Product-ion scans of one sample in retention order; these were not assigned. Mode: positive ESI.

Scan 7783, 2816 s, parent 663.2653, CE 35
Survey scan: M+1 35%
strong (>30%): 410.3834 426.0233 487.2443 560.1442 581.3775 589.4352 604.4770 618.8734 619.4815 645.3910 646.4714
medium (5-30%): 336.9951 379.9459 498.3557

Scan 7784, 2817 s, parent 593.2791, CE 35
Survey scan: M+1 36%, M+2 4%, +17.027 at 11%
strong (>30%): 461.0750 462.3192 493.0173 549.2943 561.7742 563.4861 570.4140 575.4273 584.4352
medium (5-30%): 301.1096 510.7957 532.3857 574.1332 574.7549

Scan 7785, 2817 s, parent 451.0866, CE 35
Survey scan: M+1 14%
strong (>30%): 202.9922

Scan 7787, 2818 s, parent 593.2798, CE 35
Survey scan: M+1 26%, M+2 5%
strong (>30%): 271.0594 301.1435 431.3531 509.0641 531.6868 549.3765 574.2978 575.3178
medium (5-30%): 275.0895 433.3314 513.4090 556.3596 559.9526 576.8027

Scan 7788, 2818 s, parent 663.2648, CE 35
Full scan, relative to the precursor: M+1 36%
strong (>30%): 604.2928 645.3327 646.3854
medium (5-30%): 272.1541 301.1208 466.2955 517.3904 535.5987 584.4662 587.8451 605.5463 619.4965 628.5349 631.2929

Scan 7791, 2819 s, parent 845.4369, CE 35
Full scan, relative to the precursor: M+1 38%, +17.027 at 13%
strong (>30%): 684.5080 730.7076 801.1645 812.6313 813.4882 817.4484 824.2331 827.1965
medium (5-30%): 271.0998 597.1241 668.8597 695.4954 785.0939 830.8232

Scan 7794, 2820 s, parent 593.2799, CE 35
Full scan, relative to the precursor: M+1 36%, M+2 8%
strong (>30%): 271.1165 549.3569 574.3604 575.2685
medium (5-30%): 303.2392 311.3271 318.2620 345.2548 430.4998 440.3329 505.0690 550.3195 556.1432 557.2460

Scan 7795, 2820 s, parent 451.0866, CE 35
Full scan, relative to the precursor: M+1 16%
strong (>30%): 203.0424

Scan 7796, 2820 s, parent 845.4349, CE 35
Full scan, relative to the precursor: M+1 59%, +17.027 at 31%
strong (>30%): 597.2675 684.6149 787.8686 827.2597
medium (5-30%): 299.2020 435.5032 561.3807 683.2855 709.7942 744.6118 768.4368 795.2779 801.5690 809.4390

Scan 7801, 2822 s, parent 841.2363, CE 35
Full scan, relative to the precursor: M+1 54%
strong (>30%): 271.0221 645.2924 663.2368 709.2809 795.1570
medium (5-30%): 313.0551 609.2617 627.2574 665.4621 708.6100 759.3019 777.0938 822.1575 822.8633

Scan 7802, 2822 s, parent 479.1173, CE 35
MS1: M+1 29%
strong (>30%): 317.0994
weak (<5%): 461.2291

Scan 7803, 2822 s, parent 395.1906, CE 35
strong (>30%): 376.9809
medium (5-30%): 146.9904 231.0261 349.2692 359.1699 378.0564 386.2325
weak (<5%): 187.1792 335.0588

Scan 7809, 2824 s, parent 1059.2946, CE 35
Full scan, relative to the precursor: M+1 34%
strong (>30%): 927.1985
medium (5-30%): 477.2386 589.1966 746.7266 765.0101 765.6361 798.6079 883.5234 896.8824 909.0194 1015.3777 1035.6565 1040.6688 1041.4579

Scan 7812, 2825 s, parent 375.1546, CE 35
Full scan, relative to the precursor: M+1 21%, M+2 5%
strong (>30%): 343.1740 357.2859
medium (5-30%): 166.0605 315.2873 316.1818 331.1537 356.2527 365.8864

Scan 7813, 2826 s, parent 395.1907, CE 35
strong (>30%): 359.0242 377.1718
medium (5-30%): 146.9944 349.1572 376.4168 386.2079
weak (<5%): 291.1362 345.1553 351.2506 367.1572 378.3174

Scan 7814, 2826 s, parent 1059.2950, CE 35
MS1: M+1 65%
strong (>30%): 765.2071 927.2589
medium (5-30%): 476.9991 519.1487 651.1962 747.3787 897.0239 909.1379 926.4666 955.8459 976.4928 1014.1173 1040.8748 1044.7710

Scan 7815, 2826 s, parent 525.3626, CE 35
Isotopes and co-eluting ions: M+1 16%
strong (>30%): 481.2639 493.0832 507.1653
medium (5-30%): 259.2889 277.0898 287.0500 327.0935 331.1819 345.0464 359.3369 360.2471 380.8205 479.2208 488.9442

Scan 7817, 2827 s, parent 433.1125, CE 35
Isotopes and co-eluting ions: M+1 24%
strong (>30%): 271.0754

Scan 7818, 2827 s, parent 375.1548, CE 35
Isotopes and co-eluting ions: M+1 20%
strong (>30%): 343.0847
medium (5-30%): 357.0144

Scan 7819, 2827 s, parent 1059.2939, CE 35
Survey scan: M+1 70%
strong (>30%): 764.9744 927.0615
medium (5-30%): 315.0388 494.9319 747.0882 896.3580 897.2162 909.0580 1022.4548 1040.0679 1041.1000
weak (<5%): 459.4126 895.3979 925.6650

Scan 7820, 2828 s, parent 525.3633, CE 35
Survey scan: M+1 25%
strong (>30%): 481.3121 489.2232 493.1878 506.7099 507.3379
medium (5-30%): 241.0201 259.0753 327.0710 361.0560 363.0521 423.1754 465.2702 509.7410 515.9291

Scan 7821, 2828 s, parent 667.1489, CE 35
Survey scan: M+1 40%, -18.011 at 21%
strong (>30%): 271.1534 648.5554 649.2374
medium (5-30%): 287.1333 519.2627 535.1746 605.2649 631.4470
weak (<5%): 449.2150 517.2471 563.2607 635.4084

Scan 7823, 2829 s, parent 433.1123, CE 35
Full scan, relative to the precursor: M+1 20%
strong (>30%): 271.0757

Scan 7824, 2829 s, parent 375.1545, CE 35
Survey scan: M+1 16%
strong (>30%): 343.1276
medium (5-30%): 357.1191

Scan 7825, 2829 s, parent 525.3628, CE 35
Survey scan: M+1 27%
strong (>30%): 481.4032 493.3025 507.1359
medium (5-30%): 241.0953 331.2197 345.1341 349.2889 351.3370 363.0174 464.2657 465.3402 482.3455 489.0195 508.3348

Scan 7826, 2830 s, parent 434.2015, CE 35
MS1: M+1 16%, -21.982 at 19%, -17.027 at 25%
strong (>30%): 271.0631 272.0782

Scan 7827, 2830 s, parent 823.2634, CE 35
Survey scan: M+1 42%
strong (>30%): 557.3960 779.3378 805.2139
medium (5-30%): 496.3113 575.4734 647.5152 660.3752 689.1498 721.6401 733.3990 737.3571 778.2834 791.4352 804.4136

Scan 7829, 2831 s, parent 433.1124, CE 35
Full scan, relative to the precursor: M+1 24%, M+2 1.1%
strong (>30%): 271.0792

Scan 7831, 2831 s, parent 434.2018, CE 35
strong (>30%): 271.1210 272.1003

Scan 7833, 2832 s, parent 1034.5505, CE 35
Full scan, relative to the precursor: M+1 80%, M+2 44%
strong (>30%): 1016.6597
medium (5-30%): 416.4708 578.5847
weak (<5%): 398.4905 902.7346

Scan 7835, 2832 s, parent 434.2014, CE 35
strong (>30%): 271.0697 272.0751

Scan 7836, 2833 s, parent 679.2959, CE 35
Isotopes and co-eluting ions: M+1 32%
strong (>30%): 522.2205 643.3395 647.4846 661.3409
medium (5-30%): 464.3621 490.2112 508.1556 611.3740 629.3535 646.8677
weak (<5%): 523.3473

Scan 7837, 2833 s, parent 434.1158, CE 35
strong (>30%): 271.0686
medium (5-30%): 272.0684

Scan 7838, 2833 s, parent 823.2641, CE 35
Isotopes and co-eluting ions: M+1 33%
strong (>30%): 737.2866 779.4401 791.0731 804.6730 805.5271
medium (5-30%): 511.5071 557.3760 574.1526 575.4814 617.2436 643.3683 647.3173 791.6812 797.8116

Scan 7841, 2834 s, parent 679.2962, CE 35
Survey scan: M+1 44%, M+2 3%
strong (>30%): 522.2276 643.2657 647.3423
medium (5-30%): 490.2362 629.2505 661.2985
weak (<5%): 464.3240 523.3305 611.2888

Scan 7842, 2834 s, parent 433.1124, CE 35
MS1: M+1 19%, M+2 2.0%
strong (>30%): 271.1657
medium (5-30%): 272.0962

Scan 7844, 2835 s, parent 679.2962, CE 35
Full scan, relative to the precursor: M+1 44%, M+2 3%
strong (>30%): 522.2653 523.2870 643.2946 647.3094
medium (5-30%): 464.3056 490.2384 508.1204 629.2503 630.2801 644.3347 648.3646 661.2806 662.2951

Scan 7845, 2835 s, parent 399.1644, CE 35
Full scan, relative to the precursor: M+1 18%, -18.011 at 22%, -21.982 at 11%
strong (>30%): 151.0379 230.9862 236.1656 259.1161 363.1707 380.3765 381.2092
medium (5-30%): 126.9614 133.0463 213.0200 241.2242 249.1081 277.0911 335.2338

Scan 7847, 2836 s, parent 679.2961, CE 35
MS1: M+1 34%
strong (>30%): 522.2285 643.2957 647.3028
medium (5-30%): 490.2336 629.2764 661.3271
weak (<5%): 464.3317 523.3393 611.3264

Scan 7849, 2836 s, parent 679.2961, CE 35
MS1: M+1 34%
strong (>30%): 522.2706 523.2997 643.2579 647.3143
medium (5-30%): 464.2434 490.2125 629.2990 630.3575 644.2979 648.3411 661.2756 662.2828

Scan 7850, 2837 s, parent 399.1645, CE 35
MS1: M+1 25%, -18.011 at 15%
strong (>30%): 126.8964 133.0746 151.0922 231.0714 259.1340 276.9919 363.2419 380.4688 381.2227
medium (5-30%): 213.0322 236.2253 241.1692 249.0643 371.1183

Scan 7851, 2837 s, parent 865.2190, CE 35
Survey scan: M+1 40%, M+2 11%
strong (>30%): 689.4763 846.2985 847.3806
medium (5-30%): 300.9445 598.3222 670.8734 675.7117 731.9938 733.4697 793.4429 798.9152 804.0160 821.4487 832.3671

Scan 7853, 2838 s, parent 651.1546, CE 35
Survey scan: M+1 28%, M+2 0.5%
strong (>30%): 271.0975 519.1583
medium (5-30%): 272.0984 433.0783 520.2482

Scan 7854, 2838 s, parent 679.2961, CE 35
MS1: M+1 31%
strong (>30%): 522.2644 523.2542 643.3300 644.3676 647.3193
medium (5-30%): 490.2139 508.1926 629.2703 630.3091 648.3417 661.2535 662.2894
weak (<5%): 464.3345

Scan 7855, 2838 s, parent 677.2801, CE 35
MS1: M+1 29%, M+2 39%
strong (>30%): 520.3563 522.3063
medium (5-30%): 514.5844 633.3315 641.2523 645.3358 659.2487

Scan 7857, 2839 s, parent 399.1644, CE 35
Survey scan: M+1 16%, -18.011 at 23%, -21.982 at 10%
strong (>30%): 151.1055 231.0618 259.1419 381.1780
medium (5-30%): 126.9865 133.0749 213.0099 236.2232 241.1103 249.0250 277.0716 362.6892 363.3203 380.3365

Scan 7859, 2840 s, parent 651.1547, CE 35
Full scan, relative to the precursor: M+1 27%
strong (>30%): 271.0898 519.1469
medium (5-30%): 272.1258 433.0668 520.2302

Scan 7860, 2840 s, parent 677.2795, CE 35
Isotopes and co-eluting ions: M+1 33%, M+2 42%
strong (>30%): 520.3312 522.4016
medium (5-30%): 641.3300 645.3777 659.3221
weak (<5%): 658.6543

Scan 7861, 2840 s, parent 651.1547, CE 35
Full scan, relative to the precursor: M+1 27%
strong (>30%): 271.1041 272.1035 520.1996
medium (5-30%): 273.1238 433.1837 434.1541 519.3698 521.1894
weak (<5%): 404.2058 634.2390

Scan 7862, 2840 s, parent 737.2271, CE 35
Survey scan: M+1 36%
strong (>30%): 271.0657 272.1577 433.1210
medium (5-30%): 434.1354 575.3204 576.2900
weak (<5%): 720.3776

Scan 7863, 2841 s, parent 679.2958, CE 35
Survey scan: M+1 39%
strong (>30%): 522.4017 523.3056 644.3123 648.3705 662.2924
medium (5-30%): 301.2090 465.3138 524.2816 612.2404 630.2876 645.4235 647.7376 649.4048 663.2869

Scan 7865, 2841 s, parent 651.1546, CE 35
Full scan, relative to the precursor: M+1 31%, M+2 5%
strong (>30%): 271.0726 519.2015
medium (5-30%): 433.1763

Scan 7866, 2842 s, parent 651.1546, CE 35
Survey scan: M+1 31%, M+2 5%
strong (>30%): 271.0707 272.0760 519.3602 520.1895
medium (5-30%): 273.0871 404.2850 433.0974 434.0859 521.2715
weak (<5%): 566.1279 634.2440

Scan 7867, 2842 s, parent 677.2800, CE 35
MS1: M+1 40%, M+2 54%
strong (>30%): 520.3323 522.3694
medium (5-30%): 645.3663 659.4288

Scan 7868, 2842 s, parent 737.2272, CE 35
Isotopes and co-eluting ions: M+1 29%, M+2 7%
strong (>30%): 271.0968 433.0914
medium (5-30%): 272.0919 434.1318 575.2730

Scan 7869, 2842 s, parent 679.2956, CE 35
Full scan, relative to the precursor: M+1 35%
strong (>30%): 301.1313 523.3111 524.2832 644.2736 648.3257
medium (5-30%): 463.1223 522.2225 612.2328 630.2703 631.3529 645.3209 649.4156 662.2797 663.2870

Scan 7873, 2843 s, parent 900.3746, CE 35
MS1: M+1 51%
strong (>30%): 330.2209 580.2630 716.2346 785.4034 813.4796 882.4462
medium (5-30%): 261.0269 275.1705 390.2408 507.2078 535.1078 604.4069 606.3650 758.5020

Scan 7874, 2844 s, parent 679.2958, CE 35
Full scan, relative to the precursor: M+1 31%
strong (>30%): 522.3765 523.3035 524.3717 644.2944 648.2970 662.2847
medium (5-30%): 301.1012 463.2463 491.2468 630.2543 631.2322 645.2567 649.2752 663.2731

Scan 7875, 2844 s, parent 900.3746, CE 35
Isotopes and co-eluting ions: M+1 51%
strong (>30%): 330.2083 716.2424 785.3846
medium (5-30%): 261.0982 275.0904 331.0705 390.3313 580.2994 606.3030 717.3519 786.4547 813.3898 882.4189 883.3383

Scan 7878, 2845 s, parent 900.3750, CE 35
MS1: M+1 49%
strong (>30%): 330.1808 580.3644 716.2059 785.4916
medium (5-30%): 261.1241 275.1837 390.2773 507.1181 535.2484 604.3083 606.4782 758.3740 813.4764 882.4459

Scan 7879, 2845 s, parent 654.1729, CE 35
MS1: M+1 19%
strong (>30%): 271.1013 272.0600 273.0865 520.2873 521.1359
medium (5-30%): 404.1184 405.1348 519.3277 522.1847
weak (<5%): 403.1198

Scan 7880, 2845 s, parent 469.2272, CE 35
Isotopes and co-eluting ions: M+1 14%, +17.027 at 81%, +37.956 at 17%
strong (>30%): 333.2348 335.1822 450.3943 451.3533
medium (5-30%): 221.0550 344.2910 404.4206 425.3349 432.3471 433.2969 442.4373 452.5022
weak (<5%): 407.4258 424.3241

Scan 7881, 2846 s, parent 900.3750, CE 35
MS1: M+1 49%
strong (>30%): 330.1847 716.2590 785.4158
medium (5-30%): 261.0834 275.1602 390.1606 465.2681 580.3827 606.3386 717.2922 758.4643 813.3034 882.4614 883.5048

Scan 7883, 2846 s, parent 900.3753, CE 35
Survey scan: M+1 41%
strong (>30%): 330.1900 716.2728 785.4984 813.4255
medium (5-30%): 261.1572 275.1633 390.2133 535.2823 580.4327 606.3517 719.2997 758.4488 882.4563 883.5141

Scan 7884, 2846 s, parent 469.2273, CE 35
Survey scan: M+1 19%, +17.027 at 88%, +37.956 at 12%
strong (>30%): 333.1616 335.2098 450.4283 451.3274
medium (5-30%): 221.0686 432.4008 438.0102 442.3073
weak (<5%): 404.4021 424.3287

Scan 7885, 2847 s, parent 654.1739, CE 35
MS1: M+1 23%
strong (>30%): 271.0861 272.0697 273.1038 521.1415
medium (5-30%): 405.2368 519.1938 520.1723 522.2103
weak (<5%): 403.2518 404.3201

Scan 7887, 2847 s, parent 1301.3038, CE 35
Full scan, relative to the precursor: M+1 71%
strong (>30%): 662.7144 1229.2310

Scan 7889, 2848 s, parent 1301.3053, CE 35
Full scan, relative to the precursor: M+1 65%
strong (>30%): 957.4828

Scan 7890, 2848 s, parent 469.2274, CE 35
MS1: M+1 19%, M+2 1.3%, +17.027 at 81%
strong (>30%): 333.1872 335.2295 450.4695 451.4238
medium (5-30%): 313.1255 351.0731 400.8796 406.6809 425.2195 432.4207 439.2389 440.3524 442.4066 452.2498

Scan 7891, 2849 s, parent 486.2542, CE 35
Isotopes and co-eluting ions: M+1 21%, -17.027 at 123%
strong (>30%): 320.9044 338.9388
medium (5-30%): 145.0197 162.8561 292.9229 302.8567 320.2368 338.2310 468.1352 468.8080

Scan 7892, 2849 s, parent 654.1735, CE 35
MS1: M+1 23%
strong (>30%): 271.0784 272.0914 273.1005 520.1609 521.1316
medium (5-30%): 404.1982 405.2705 519.1403 522.1181

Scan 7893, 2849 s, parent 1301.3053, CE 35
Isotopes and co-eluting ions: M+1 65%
strong (>30%): 757.2354 927.6140 1206.0654 1283.3004 1284.7438
medium (5-30%): 955.8296 1104.3452 1139.6246

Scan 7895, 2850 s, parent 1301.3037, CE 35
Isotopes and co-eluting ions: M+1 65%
strong (>30%): 967.6138 977.4789

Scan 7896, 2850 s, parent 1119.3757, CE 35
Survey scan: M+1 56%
strong (>30%): 579.3699 648.0851 723.3221 772.4097 943.8069 954.7446 1000.4110 1083.4302
medium (5-30%): 1101.5769

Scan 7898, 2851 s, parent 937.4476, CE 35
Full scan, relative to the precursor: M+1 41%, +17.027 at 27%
strong (>30%): 492.5422 584.9116 587.4061 624.7104 635.1696 676.5051 722.7438 733.0447 781.7707 845.2875 871.2281 878.6915 893.6218 919.5386

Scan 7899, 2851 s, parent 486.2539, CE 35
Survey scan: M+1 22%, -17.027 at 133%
strong (>30%): 320.9864 338.9498
medium (5-30%): 144.9288 162.8619 292.8141 302.9478 320.0979 338.3067 468.6570
weak (<5%): 158.9948

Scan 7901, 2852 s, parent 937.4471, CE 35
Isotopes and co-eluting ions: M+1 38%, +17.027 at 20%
strong (>30%): 339.3918 373.1926 513.1146 609.1354 611.3669 616.4648 645.3141 699.6497 739.4963 745.4622 768.7976 800.5742 901.6942 919.7277

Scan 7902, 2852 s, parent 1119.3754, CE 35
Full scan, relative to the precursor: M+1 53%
strong (>30%): 424.3257 649.5265 669.1369 705.3938 899.6813 943.2278 955.5607 981.2899 1083.6980
medium (5-30%): 645.4159 765.4935 890.7561 936.6694 1060.9012

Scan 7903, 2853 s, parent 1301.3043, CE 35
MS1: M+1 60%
strong (>30%): 867.4768 1007.8236 1197.3665 1253.5107

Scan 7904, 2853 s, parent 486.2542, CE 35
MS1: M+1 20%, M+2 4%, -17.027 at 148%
strong (>30%): 320.9421 338.9636
medium (5-30%): 144.9182 162.9184 302.7582 320.0693 338.3604
weak (<5%): 293.0941 450.8033

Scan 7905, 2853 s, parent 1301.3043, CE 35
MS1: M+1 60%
strong (>30%): 651.0137 773.3467 816.0903 1202.9531 1215.4583 1217.2177 1258.5078
medium (5-30%): 481.3677 652.3293 700.6974 926.1881 1079.8611 1204.3044 1231.0330

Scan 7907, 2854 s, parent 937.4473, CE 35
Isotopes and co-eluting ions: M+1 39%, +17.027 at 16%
strong (>30%): 379.3383 477.7244 530.7868 635.5800 785.3054 919.5233
medium (5-30%): 363.3833 459.3353 585.2641 645.5113 705.7500 775.4086 891.2526

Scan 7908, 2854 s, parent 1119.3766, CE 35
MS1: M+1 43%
strong (>30%): 987.2855 1075.5317 1078.4187
medium (5-30%): 564.5365 939.1311 957.8571 983.2196

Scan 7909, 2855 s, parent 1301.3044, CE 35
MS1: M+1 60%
strong (>30%): 651.3876 943.6591 966.1703 1186.9275 1258.5168 1270.0386 1284.7534
medium (5-30%): 417.0790 614.3915

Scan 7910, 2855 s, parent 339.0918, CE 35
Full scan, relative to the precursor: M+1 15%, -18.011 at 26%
strong (>30%): 162.8771 321.0817
medium (5-30%): 159.1634 177.0316 219.0959 295.3250 297.2643 302.3295 303.1511 307.2499 309.3011 320.3411
weak (<5%): 201.0356 311.3060

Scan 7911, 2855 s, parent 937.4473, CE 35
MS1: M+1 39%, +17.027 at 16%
strong (>30%): 543.5723 569.4625 587.9008 590.0453 628.9233 634.9304 647.2045 655.7628 697.1773 819.8910 894.2881 920.5145 921.1852 922.7037

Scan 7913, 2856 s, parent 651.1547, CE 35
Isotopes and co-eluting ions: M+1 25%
strong (>30%): 271.0860 272.0460 520.1607
medium (5-30%): 273.0511 434.1185 519.2748 521.1333 566.1602
weak (<5%): 404.1656 433.1135 476.2160

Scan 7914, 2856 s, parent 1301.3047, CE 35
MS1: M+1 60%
strong (>30%): 787.4030 978.0779 1008.4189 1021.8364 1064.6782 1102.3787 1140.7568 1270.2214
medium (5-30%): 591.7336 836.4490 851.1101 1216.4241 1284.6855

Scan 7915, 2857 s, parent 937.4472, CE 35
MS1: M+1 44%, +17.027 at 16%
strong (>30%): 466.4883 609.6946 661.9460 702.4705 718.5139 740.1906 894.3169 920.5707
medium (5-30%): 581.7487

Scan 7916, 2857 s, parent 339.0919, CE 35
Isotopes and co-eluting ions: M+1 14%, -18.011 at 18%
strong (>30%): 162.9128 320.2420 320.9987
medium (5-30%): 145.0005 159.0256 219.0559 293.1017 295.3188 302.9936 303.9196 309.2945 311.2482 321.6527 322.3086

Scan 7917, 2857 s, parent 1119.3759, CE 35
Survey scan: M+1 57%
strong (>30%): 646.0672 820.1921 837.0093 929.6925 940.4586 957.1732 964.7903 1010.9775 1029.2235 1053.8042 1061.8813
medium (5-30%): 483.0604 695.2761 922.6893

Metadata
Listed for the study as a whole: Petroselinum crispum, blank sample
Acquired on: LTQ-FT (Thermo Fisher Scientific)
Sample: treatment: cultivation shelf grown; organism: Petroselinum crispum; tissue: shoot; cultivar: Paramount
Project: LC-MS analysis of parsley
